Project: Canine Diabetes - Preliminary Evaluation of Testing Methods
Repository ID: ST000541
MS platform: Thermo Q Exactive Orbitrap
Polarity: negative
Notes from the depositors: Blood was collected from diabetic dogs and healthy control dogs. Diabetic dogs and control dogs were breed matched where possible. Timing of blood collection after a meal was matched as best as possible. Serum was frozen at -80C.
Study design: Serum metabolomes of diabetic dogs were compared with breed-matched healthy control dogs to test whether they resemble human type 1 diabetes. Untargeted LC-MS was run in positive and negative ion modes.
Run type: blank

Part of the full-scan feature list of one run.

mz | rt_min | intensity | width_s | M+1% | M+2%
121.041 | 14.35 | 2.8e4 | 3 | - | -
189.078 | 14.35 | 2.4e4 | 4 | - | -
186.078 | 14.35 | 5.5e4 | 5 | - | -
134.072 | 14.35 | 4.6e4 | 3 | - | -
177.078 | 14.35 | 3.7e4 | 2 | - | -
90.980 | 14.35 | 3.4e4 | 6 | - | -
150.031 | 14.35 | 3.1e4 | 1 | - | -
163.931 | 14.35 | 2.6e4 | 1 | - | -
291.160 | 14.36 | 3.3e4 | 4 | - | -
167.837 | 14.36 | 8.2e4 | 131 | - | -
326.187 | 14.36 | 5.4e4 | 16 | - | -
116.795 | 14.36 | 4.0e4 | 5 | - | -
90.009 | 14.37 | 4.4e4 | 1 | - | -
340.859 | 14.37 | 3.1e4 | 13 | - | -
116.798 | 14.38 | 4.1e4 | 2 | - | -
818.541 | 14.38 | 3.6e4 | 4 | - | -
877.581 | 14.38 | 3.3e4 | 12 | - | -
184.063 | 14.39 | 3.2e4 | 3 | - | -
137.035 | 14.39 | 2.9e4 | 4 | - | -
838.595 | 14.39 | 2.6e4 | 1 | 36 | -
825.548 | 14.39 | 6.4e4 | 100 | - | -
509.124 | 14.40 | 8.5e4 | 146 | - | -
811.570 | 14.40 | 3.4e4 | 2 | - | -
116.961 | 14.40 | 1.2e5 | 4 | 14 | -
817.538 | 14.40 | 2.5e4 | 2 | - | -
178.842 | 14.40 | 2.6e4 | 2 | - | -
162.842 | 14.40 | 2.6e4 | 1 | - | -
202.073 | 14.41 | 2.5e4 | 3 | - | -
90.980 | 14.42 | 3.3e4 | 9 | - | -
171.831 | 14.42 | 6.1e4 | 140 | - | -
130.878 | 14.42 | 2.8e4 | 3 | - | -
794.534 | 14.43 | 2.8e4 | 5 | - | -
200.851 | 14.43 | 2.5e4 | 2 | - | -
158.941 | 14.44 | 4.8e4 | 85 | - | -
250.887 | 14.44 | 3.4e4 | 1 | - | -
301.266 | 14.44 | 2.7e4 | 2 | - | -
538.127 | 14.44 | 8.0e4 | 144 | - | -
836.581 | 14.44 | 5.0e4 | 70 | - | -
367.246 | 14.44 | 4.4e4 | 2 | - | -
90.009 | 14.46 | 6.7e4 | 1 | - | -
97.041 | 14.46 | 4.3e4 | 2 | - | -
155.036 | 14.46 | 3.8e4 | 2 | - | -
173.083 | 14.46 | 3.6e4 | 2 | - | -
169.052 | 14.46 | 3.3e4 | 2 | - | -
84.028 | 14.46 | 2.7e4 | 3 | - | -
204.089 | 14.46 | 2.5e4 | 1 | - | -
242.943 | 14.46 | 2.4e4 | 2 | - | -
116.960 | 14.46 | 9.9e4 | 3 | - | -
128.929 | 14.46 | 4.1e4 | 77 | - | -
215.857 | 14.46 | 2.7e4 | 3 | - | -
116.795 | 14.47 | 3.2e4 | 1 | - | -
88.988 | 14.47 | 3.0e4 | 2 | - | -
117.061 | 14.47 | 4.6e4 | 2 | - | -
288.837 | 14.48 | 2.5e4 | 9 | - | -
838.566 | 14.48 | 3.7e4 | 4 | - | -
794.540 | 14.49 | 2.4e4 | 3 | - | -
189.078 | 14.49 | 4.0e4 | 1 | - | -
155.036 | 14.49 | 3.9e4 | 1 | - | -
162.067 | 14.49 | 3.5e4 | 3 | - | -
160.052 | 14.49 | 3.3e4 | 1 | - | -
210.078 | 14.49 | 2.9e4 | 1 | - | -
135.020 | 14.49 | 2.8e4 | 1 | - | -
191.094 | 14.49 | 2.6e4 | 2 | - | -
131.044 | 14.49 | 2.5e4 | 3 | - | -
286.944 | 14.51 | 3.9e4 | 2 | - | -
288.941 | 14.51 | 3.8e4 | 2 | - | -
136.910 | 14.51 | 3.2e4 | 2 | - | -
896.562 | 14.51 | 3.9e4 | 15 | - | -
257.212 | 14.51 | 2.6e4 | 2 | - | -
792.532 | 14.51 | 5.6e4 | 7 | 50 | -
116.895 | 14.52 | 1.3e5 | 16 | - | -
305.176 | 14.52 | 2.5e4 | 4 | - | -
269.212 | 14.53 | 2.9e4 | 2 | - | -
178.843 | 14.53 | 2.7e4 | 1 | - | -
117.061 | 14.53 | 5.0e4 | 1 | - | -
116.795 | 14.53 | 3.0e4 | 2 | - | -
90.009 | 14.54 | 4.9e4 | 2 | - | -
895.551 | 14.54 | 4.9e4 | 38 | - | -
794.533 | 14.54 | 3.4e4 | 3 | - | -
103.937 | 14.54 | 2.8e4 | 2 | - | -
169.052 | 14.54 | 2.5e4 | 2 | - | -
121.041 | 14.55 | 5.2e4 | 1 | - | -
155.036 | 14.55 | 4.5e4 | 2 | - | -
173.083 | 14.55 | 3.4e4 | 4 | - | -
133.041 | 14.55 | 3.3e4 | 2 | - | -
214.073 | 14.55 | 2.9e4 | 1 | - | -
216.089 | 14.55 | 2.6e4 | 2 | - | -
145.931 | 14.56 | 2.7e4 | 4 | - | -
91.026 | 14.57 | 3.2e4 | 2 | - | -
116.962 | 14.57 | 1.3e5 | 2 | - | -
838.588 | 14.57 | 3.8e4 | 6 | - | -
367.246 | 14.57 | 2.8e4 | 2 | - | -
90.009 | 14.57 | 8.9e4 | 2 | - | -
88.988 | 14.57 | 2.9e4 | 2 | - | -
84.028 | 14.58 | 2.6e4 | 1 | - | -
187.062 | 14.58 | 4.4e4 | 2 | - | -
189.078 | 14.58 | 4.0e4 | 3 | - | -
184.063 | 14.58 | 4.3e4 | 2 | - | -
116.895 | 14.59 | 1.3e5 | 3 | - | -
295.228 | 14.60 | 3.2e4 | 3 | - | -
